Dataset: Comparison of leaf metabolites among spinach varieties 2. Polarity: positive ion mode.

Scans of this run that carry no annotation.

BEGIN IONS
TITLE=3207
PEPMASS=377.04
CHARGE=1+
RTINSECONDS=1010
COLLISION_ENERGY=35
308.12 40
309.04 100
END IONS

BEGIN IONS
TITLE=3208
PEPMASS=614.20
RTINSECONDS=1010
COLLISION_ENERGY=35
242.79 29
369.10 33
392.40 36
397.42 34
398.75 79
399.43 33
400.30 61
401.25 26
443.25 24
451.34 32
456.53 37
458.55 28
482.90 30
483.92 56
530.77 47
531.47 25
548.96 28
557.13 41
566.86 34
569.21 25
570.12 44
581.06 42
582.10 25
591.02 54
593.33 52
595.70 39
596.42 100
602.40 28
END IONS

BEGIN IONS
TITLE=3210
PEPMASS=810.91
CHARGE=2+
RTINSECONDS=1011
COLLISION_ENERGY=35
308.24 3
456.24 4
555.49 2
626.35 2
666.12 20
666.90 3
680.08 76
681.02 7
722.41 11
723.20 7
727.48 4
728.19 6
736.38 100
737.03 72
788.08 26
788.93 4
792.80 3
793.61 9
801.70 7
994.49 7
995.44 3
1065.54 13
1066.56 5
1164.49 24
1165.55 16
1166.54 3
1221.62 13
1222.64 9
END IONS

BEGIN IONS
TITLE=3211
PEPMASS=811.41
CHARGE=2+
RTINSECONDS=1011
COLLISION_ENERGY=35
308.29 4
456.29 3
666.19 14
667.15 3
680.11 57
681.00 15
722.75 15
723.57 4
727.85 6
728.55 3
736.28 52
737.05 100
738.01 6
787.88 8
788.53 18
793.37 7
794.01 6
801.81 6
994.69 3
995.51 4
1065.48 9
1066.50 6
1164.58 15
1165.50 16
1166.59 5
1221.62 8
1222.61 8
1223.56 3
END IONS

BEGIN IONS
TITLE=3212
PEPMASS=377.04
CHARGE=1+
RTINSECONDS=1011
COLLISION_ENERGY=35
308.03 33
309.01 100
END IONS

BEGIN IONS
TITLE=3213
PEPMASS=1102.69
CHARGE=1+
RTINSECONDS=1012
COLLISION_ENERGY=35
339.25 7
392.34 3
485.48 20
486.32 17
487.47 3
504.23 6
505.41 5
519.38 3
536.40 5
598.45 3
599.41 3
607.35 8
608.43 10
633.24 4
647.35 24
648.42 30
665.36 95
666.41 100
891.95 6
892.60 12
893.42 7
971.50 7
989.51 6
1043.78 6
1044.56 20
1074.67 5
1083.92 8
1084.67 42
END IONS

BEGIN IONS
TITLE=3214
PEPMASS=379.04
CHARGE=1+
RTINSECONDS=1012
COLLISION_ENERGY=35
309.98 30
311.01 100
END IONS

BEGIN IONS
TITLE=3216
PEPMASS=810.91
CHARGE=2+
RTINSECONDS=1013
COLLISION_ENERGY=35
456.17 2
538.23 3
666.06 11
680.04 52
680.90 6
722.64 14
727.37 2
728.00 5
736.59 100
737.52 11
788.16 14
789.02 3
793.28 6
794.02 3
801.51 4
994.41 5
1065.48 8
1066.51 5
1164.56 17
1165.59 9
1221.59 7
1222.60 4
END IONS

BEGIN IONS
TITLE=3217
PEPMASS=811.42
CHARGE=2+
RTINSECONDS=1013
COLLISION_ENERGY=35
308.35 2
456.28 2
666.23 12
667.05 3
671.54 3
680.22 43
681.02 15
714.55 2
722.78 12
723.54 4
727.63 2
728.29 3
736.43 26
737.16 100
788.53 27
789.58 2
793.78 7
801.90 3
994.50 2
995.52 3
1065.41 5
1066.41 6
1067.49 2
1164.51 8
1165.50 18
1166.53 6
1221.56 4
1222.63 6
END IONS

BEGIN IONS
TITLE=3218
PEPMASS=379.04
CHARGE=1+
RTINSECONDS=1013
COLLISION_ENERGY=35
310.00 32
310.98 100
END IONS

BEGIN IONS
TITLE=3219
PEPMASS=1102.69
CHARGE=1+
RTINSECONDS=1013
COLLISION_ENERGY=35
339.41 6
372.35 3
391.40 4
485.32 25
486.33 23
487.34 4
504.23 9
536.24 6
607.34 13
608.39 8
647.33 27
648.38 32
665.29 99
666.35 100
745.49 4
746.49 5
834.72 6
874.42 3
891.40 5
892.46 13
893.49 9
971.52 9
988.83 6
989.66 3
1043.58 13
1044.40 15
1083.61 13
1084.60 37
END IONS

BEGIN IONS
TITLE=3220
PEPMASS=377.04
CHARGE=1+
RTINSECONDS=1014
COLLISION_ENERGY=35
308.04 31
309.03 100
END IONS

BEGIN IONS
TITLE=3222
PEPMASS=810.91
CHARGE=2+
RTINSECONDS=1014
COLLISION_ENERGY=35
308.25 4
456.33 2
626.43 2
666.16 13
679.94 38
680.56 16
722.59 14
727.84 7
728.57 2
736.57 100
737.44 13
788.13 14
788.96 3
793.03 8
793.86 5
801.55 4
994.44 4
995.41 2
1065.48 8
1066.62 5
1164.48 16
1165.57 9
1166.61 3
1221.53 9
1222.50 4
END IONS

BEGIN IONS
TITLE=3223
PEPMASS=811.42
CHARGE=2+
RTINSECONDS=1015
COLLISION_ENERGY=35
308.41 2
666.22 8
667.07 3
680.23 45
681.03 13
722.99 14
728.18 6
736.37 14
737.03 100
738.05 4
788.46 22
789.23 4
793.53 6
794.24 6
802.32 4
995.50 3
1065.52 3
1066.41 6
1067.41 3
1164.71 10
1165.65 12
1166.65 3
1221.68 3
1222.51 5
1223.49 3
END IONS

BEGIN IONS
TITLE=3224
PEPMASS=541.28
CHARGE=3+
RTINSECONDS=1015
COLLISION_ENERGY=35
456.09 2
491.55 12
498.09 3
509.68 6
525.53 6
680.41 3
736.87 100
END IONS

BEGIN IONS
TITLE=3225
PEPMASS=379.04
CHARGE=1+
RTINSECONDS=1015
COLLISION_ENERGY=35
310.01 31
310.97 100
END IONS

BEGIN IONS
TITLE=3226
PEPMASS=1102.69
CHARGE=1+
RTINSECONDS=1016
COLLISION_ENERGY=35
339.16 9
340.15 4
391.18 5
392.27 4
438.14 4
485.34 23
486.26 26
487.43 7
504.34 7
607.35 10
608.50 8
632.25 4
633.42 5
647.27 21
648.28 28
665.29 94
666.39 100
713.26 4
892.48 11
893.41 7
971.55 7
989.11 6
989.75 5
1043.90 15
1044.58 26
1074.57 5
1083.52 10
1084.67 52
END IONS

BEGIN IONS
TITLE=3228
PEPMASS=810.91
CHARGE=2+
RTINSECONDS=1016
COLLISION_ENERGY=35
308.21 4
421.25 3
439.22 2
456.27 3
538.22 4
666.15 21
671.08 3
680.09 63
681.09 6
722.65 23
727.46 6
728.18 7
736.38 100
737.02 68
788.12 28
788.88 6
793.19 11
794.03 5
801.67 10
994.50 5
1065.51 11
1066.60 5
1164.55 22
1165.53 15
1221.55 8
1222.51 8
1223.57 4
1358.75 2
END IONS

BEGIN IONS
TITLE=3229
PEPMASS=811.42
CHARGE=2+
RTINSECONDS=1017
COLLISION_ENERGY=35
456.19 3
666.26 15
667.12 4
680.26 39
680.99 14
722.79 13
723.64 7
728.06 3
736.77 100
737.51 37
788.31 15
788.94 10
793.67 9
794.38 4
795.30 2
802.16 8
994.20 2
995.22 3
1065.52 3
1066.55 8
1067.61 2
1164.51 8
1165.59 16
1166.61 5
1221.62 2
1222.62 7
1223.56 4
END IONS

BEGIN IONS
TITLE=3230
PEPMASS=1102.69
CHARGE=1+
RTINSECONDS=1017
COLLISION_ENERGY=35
339.17 4
373.41 3
485.30 23
486.21 23
487.18 6
504.38 6
514.13 3
536.46 3
598.51 3
607.37 11
608.35 6
632.62 4
647.31 31
648.41 24
665.26 100
666.43 96
746.33 5
874.36 3
891.26 6
892.29 11
893.49 4
970.58 4
971.56 6
989.47 8
1043.46 7
1044.48 33
1083.76 21
1084.65 48
END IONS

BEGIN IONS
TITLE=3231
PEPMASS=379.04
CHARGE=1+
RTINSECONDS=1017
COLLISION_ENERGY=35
310.16 45
311.01 100
END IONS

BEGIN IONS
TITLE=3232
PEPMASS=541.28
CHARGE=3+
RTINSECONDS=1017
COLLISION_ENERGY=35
491.46 9
492.15 3
498.09 4
510.01 9
525.98 7
583.24 2
680.61 3
736.85 100
737.53 19
END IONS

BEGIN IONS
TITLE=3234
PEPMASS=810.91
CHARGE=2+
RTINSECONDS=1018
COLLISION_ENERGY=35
439.31 2
456.22 4
538.34 2
555.30 2
665.84 14
666.68 7
680.02 72
680.94 11
722.40 12
723.03 13
727.63 4
728.31 2
736.37 86
737.06 100
788.12 28
788.97 2
792.96 8
793.64 9
801.70 7
994.40 7
995.29 3
1065.46 10
1066.58 4
1164.53 29
1165.51 12
1166.56 4
1221.55 11
1222.59 7
END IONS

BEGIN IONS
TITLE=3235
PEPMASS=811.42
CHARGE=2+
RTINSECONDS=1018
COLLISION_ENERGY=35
666.27 7
667.07 4
680.41 47
681.43 4
722.81 9
723.44 3
728.15 5
736.95 100
737.96 4
788.61 16
793.91 9
802.32 3
994.61 2
995.54 3
1065.40 2
1066.53 6
1164.67 5
1165.56 15
1166.56 5
1221.66 3
1222.56 7
1223.58 3
END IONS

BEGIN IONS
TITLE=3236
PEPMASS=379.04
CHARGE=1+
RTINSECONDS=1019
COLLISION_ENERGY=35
310.02 30
311.01 100
END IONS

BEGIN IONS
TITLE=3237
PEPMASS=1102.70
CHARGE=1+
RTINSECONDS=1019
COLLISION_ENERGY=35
339.23 4
372.15 4
391.16 4
392.36 5
485.35 15
486.31 24
487.26 6
504.25 4
607.40 8
608.32 12
647.33 24
648.34 26
665.32 92
666.39 100
746.45 3
834.42 6
835.44 4
860.33 4
875.41 4
891.60 5
892.47 16
893.45 6
971.32 7
989.47 7
1043.57 5
1044.42 27
1083.87 11
1084.64 35
END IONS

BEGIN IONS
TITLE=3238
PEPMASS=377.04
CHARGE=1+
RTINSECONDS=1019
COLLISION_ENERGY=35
307.99 30
309.00 100
END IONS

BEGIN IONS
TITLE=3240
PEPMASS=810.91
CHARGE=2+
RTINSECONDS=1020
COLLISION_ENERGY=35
308.22 3
666.08 14
679.80 27
680.49 22
722.43 7
723.09 9
727.69 5
728.49 3
736.57 100
737.57 10
788.23 21
793.11 6
793.97 2
801.78 6
994.45 5
995.53 2
1065.49 7
1066.62 6
1164.60 20
1165.65 12
1221.47 8
1222.56 3
END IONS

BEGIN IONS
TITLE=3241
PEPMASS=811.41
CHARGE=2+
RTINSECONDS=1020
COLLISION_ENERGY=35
308.33 2
665.92 6
666.53 7
671.59 2
680.14 50
680.97 7
722.40 7
723.13 9
727.73 4
728.41 2
736.64 100
737.44 11
788.16 17
788.93 5
793.23 6
794.12 6
801.66 5
994.41 3
995.52 2
1065.46 7
1066.48 4
1164.55 16
1165.58 12
1166.61 4
1221.50 6
1222.60 5
1223.60 2
END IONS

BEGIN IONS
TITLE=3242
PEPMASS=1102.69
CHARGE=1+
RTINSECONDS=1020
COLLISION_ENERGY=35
339.21 6
340.16 3
391.36 4
485.32 20
486.27 23
487.21 6
504.17 3
505.18 4
536.36 4
607.26 10
608.39 7
647.38 23
648.35 27
665.24 77
666.28 100
746.41 5
835.42 4
860.49 4
876.34 4
892.36 7
893.41 7
971.53 6
989.49 9
1043.66 7
1044.51 19
1074.33 4
1083.99 6
1084.76 38
END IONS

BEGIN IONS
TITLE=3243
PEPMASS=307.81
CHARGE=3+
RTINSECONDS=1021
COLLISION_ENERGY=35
291.92 3
298.61 8
347.27 3
397.74 2
411.91 100
425.66 7
426.26 2
END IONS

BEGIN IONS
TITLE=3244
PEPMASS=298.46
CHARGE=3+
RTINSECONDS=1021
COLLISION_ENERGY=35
273.41 6
282.61 14
289.36 14
347.37 9
387.85 3
397.96 3
411.87 100
425.99 22
END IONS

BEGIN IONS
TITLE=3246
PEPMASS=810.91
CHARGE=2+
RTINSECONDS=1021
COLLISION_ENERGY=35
308.25 5
439.25 4
609.40 3
666.06 17
666.95 4
680.11 85
680.99 7
722.39 17
723.03 14
727.57 7
728.34 4
736.29 100
736.98 85
780.23 4
788.14 31
789.06 5
793.27 18
794.11 8
801.67 7
994.47 9
995.60 3
1065.54 13
1066.58 8
1164.53 31
1165.58 16
1166.59 3
1221.61 11
1222.66 5
END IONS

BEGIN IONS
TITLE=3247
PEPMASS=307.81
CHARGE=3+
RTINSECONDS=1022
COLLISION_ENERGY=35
298.65 7
347.32 4
397.76 3
411.88 100
425.87 10
END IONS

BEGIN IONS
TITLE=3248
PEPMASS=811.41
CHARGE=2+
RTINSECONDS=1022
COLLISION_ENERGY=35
308.25 3
666.25 17
667.02 2
680.21 50
680.97 16
722.55 4
723.15 10
727.62 2
728.49 4
736.77 100
737.54 25
780.31 2
788.31 19
789.03 6
793.57 10
794.49 3
801.87 6
802.56 3
994.41 4
995.41 4
1065.63 6
1066.53 6
1164.55 11
1165.57 17
1166.57 6
1221.55 3
1222.59 7
1223.79 2
END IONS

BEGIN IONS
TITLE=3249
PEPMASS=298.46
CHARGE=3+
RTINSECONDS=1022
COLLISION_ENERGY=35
273.36 6
282.71 17
289.31 16
347.34 10
387.89 3
398.01 2
411.87 100
425.92 24
END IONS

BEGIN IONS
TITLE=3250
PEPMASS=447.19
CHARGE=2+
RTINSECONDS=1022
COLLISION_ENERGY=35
365.82 2
402.54 3
410.52 32
411.27 30
411.96 13
415.62 7
416.31 3
417.48 5
424.45 100
425.38 3
430.30 3
433.20 80
433.87 46
438.52 31
439.35 3
END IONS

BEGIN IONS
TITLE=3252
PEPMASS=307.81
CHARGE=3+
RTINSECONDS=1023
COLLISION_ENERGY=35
282.78 2
298.71 6
347.22 2
397.91 4
411.86 100
425.88 12
END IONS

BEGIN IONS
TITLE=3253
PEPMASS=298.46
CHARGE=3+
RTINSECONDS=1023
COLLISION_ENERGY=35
273.36 7
282.67 14
289.25 19
347.29 12
387.95 2
397.90 3
403.49 3
411.85 100
425.89 21
END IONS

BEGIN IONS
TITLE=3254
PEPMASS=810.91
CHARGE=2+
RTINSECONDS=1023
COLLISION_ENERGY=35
308.23 2
538.23 2
666.08 11
679.89 30
680.51 22
722.72 14
727.80 5
736.56 100
737.47 14
788.15 17
788.99 2
793.33 8
794.03 3
801.72 3
994.55 3
1065.50 8
1066.47 2
1164.58 15
1165.57 6
1221.75 6
1222.64 2
END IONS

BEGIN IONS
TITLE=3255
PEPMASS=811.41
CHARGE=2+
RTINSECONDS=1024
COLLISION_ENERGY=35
439.22 2
665.80 5
666.55 8
680.16 44
680.97 13
722.73 13
723.58 3
728.01 5
736.73 100
737.55 21
788.22 17
788.97 5
793.56 7
794.44 4
802.04 8
995.45 3
1065.59 5
1066.55 5
1164.56 11
1165.61 12
1166.54 4
1221.68 6
1222.61 5
1223.57 2
END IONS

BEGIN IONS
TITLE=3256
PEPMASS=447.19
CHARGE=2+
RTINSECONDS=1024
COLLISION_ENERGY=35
403.48 3
410.45 27
411.46 41
415.66 7
416.30 4
424.42 92
433.45 100
438.46 21
439.28 2
END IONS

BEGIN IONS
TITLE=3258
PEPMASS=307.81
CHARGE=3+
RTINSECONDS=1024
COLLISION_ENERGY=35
292.01 3
298.62 7
347.41 3
397.75 3
411.89 100
425.86 11
END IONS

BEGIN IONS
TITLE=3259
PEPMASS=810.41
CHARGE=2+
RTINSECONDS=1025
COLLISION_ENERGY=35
308.21 5
421.34 2
456.30 3
538.31 4
555.31 3
666.05 20
680.07 83
681.03 7
722.65 23
723.53 2
727.62 7
728.44 3
736.39 100
737.02 68
788.20 26
789.07 4
793.13 9
793.97 6
801.72 7
994.45 4
995.42 3
1065.49 13
1066.49 6
1164.50 26
1165.58 15
1166.68 3
1221.51 11
1222.62 6
END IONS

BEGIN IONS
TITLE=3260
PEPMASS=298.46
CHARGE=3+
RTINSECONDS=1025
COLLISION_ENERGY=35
273.32 7
282.61 14
289.30 16
347.33 9
380.79 2
387.91 2
397.89 3
403.43 3
411.85 100
425.91 22
END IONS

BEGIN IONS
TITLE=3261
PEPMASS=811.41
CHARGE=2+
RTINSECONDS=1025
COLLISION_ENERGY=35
456.33 3
665.77 3
666.62 12
680.14 44
680.98 13
681.70 3
722.72 12
723.63 4
728.40 3
736.69 100
737.48 28
788.42 26
793.27 4
794.06 7
802.04 8
994.39 4
995.40 4
1065.44 5
1066.52 8
1164.61 10
1165.53 15
1166.61 6
1221.52 5
1222.59 5
END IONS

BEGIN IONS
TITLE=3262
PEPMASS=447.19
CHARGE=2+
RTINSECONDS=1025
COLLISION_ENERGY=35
410.45 28
411.46 32
415.74 10
416.37 3
417.42 2
424.41 76
430.10 2
433.41 100
438.14 10
438.84 15
END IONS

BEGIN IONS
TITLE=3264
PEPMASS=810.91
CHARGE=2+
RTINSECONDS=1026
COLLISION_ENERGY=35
308.26 3
665.84 8
666.59 5
679.80 29
680.55 22
722.45 9
723.28 3
727.68 4
728.65 2
736.60 100
737.53 7
787.83 8
788.62 13
793.23 9
801.45 2
802.13 2
994.50 3
995.45 2
1065.46 6
1066.50 2
1164.56 15
1165.63 9
1166.71 2
1221.45 7
1222.57 6
END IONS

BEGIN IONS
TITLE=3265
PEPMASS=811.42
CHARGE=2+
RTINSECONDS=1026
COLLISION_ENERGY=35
308.31 4
456.20 3
666.21 17
667.18 5
671.59 4
679.83 33
680.48 59
722.66 16
723.42 5
728.32 6
736.33 57
736.93 100
737.61 31
787.83 7
788.59 28
793.67 16
794.65 3
801.79 9
994.44 6
995.48 3
1065.52 10
1066.59 9
1164.49 18
1165.48 20
1166.51 5
1221.51 9
1222.54 10
1223.42 4
END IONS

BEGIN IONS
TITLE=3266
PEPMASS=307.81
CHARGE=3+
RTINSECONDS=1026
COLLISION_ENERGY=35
291.95 3
298.67 5
347.32 4
397.88 4
411.85 100
425.91 14
END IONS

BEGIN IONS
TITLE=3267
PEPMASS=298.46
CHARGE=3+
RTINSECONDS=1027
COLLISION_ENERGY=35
273.23 5
282.67 13
289.26 20
347.33 10
387.95 3
397.74 3
403.28 2
411.89 100
425.65 18
426.28 8
END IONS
